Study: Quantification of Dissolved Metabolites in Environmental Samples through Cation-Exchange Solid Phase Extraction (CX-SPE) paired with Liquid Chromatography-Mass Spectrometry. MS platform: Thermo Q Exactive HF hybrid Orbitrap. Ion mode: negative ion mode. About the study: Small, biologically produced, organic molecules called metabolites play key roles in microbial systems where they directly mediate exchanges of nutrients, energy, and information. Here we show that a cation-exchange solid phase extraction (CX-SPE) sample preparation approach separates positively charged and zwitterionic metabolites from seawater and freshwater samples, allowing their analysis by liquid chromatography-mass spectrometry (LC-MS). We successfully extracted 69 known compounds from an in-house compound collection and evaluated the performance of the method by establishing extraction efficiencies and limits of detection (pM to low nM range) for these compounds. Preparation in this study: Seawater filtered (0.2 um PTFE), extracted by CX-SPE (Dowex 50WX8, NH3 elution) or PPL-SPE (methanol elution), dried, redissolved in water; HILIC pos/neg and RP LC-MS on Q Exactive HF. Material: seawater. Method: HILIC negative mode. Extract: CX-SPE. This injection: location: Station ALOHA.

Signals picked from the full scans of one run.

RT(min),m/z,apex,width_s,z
1.56,331.192,1.1e5,13,-
1.56,265.109,9.3e4,15,-
1.56,315.088,8.9e4,13,-
1.56,149.097,8.6e4,10,-
1.57,233.118,3.7e5,10,-
1.57,297.078,3.2e5,11,-
1.57,257.082,2.8e5,9,-
1.57,61.017,2.6e5,8,-
1.57,231.066,2.5e5,13,-
1.57,269.119,2.4e5,17,-
1.57,247.134,2.2e5,11,-
1.57,205.123,2.2e5,9,-
1.57,309.115,2.0e5,13,-
1.57,221.118,2.0e5,17,-
1.57,223.134,1.9e5,19,-
1.57,211.134,1.8e5,12,-
1.57,308.027,1.6e5,6,-
1.57,273.044,1.5e5,7,-
1.57,299.075,1.4e5,11,-
1.57,305.176,1.3e5,13,-
1.57,222.041,1.2e5,6,-
1.57,259.062,1.2e5,11,-
1.57,183.139,1.1e5,8,-
1.57,345.135,1.1e5,14,-
1.57,353.140,9.6e4,13,-
1.57,371.151,8.2e4,17,-
1.59,261.077,2.7e5,17,-
1.59,273.150,2.4e5,14,-
1.59,227.298,1.8e5,6,-
1.59,263.166,1.7e5,8,-
1.59,263.129,1.7e5,22,-
1.59,235.122,1.6e5,16,-
1.59,333.172,1.5e5,15,-
1.59,305.140,1.3e5,20,-
1.59,323.093,1.2e5,14,-
1.59,357.171,1.1e5,15,-
1.59,237.149,1.0e5,7,-
1.61,248.024,3.7e5,6,-
1.61,212.874,3.4e5,11,-
1.61,61.115,3.2e5,13,-
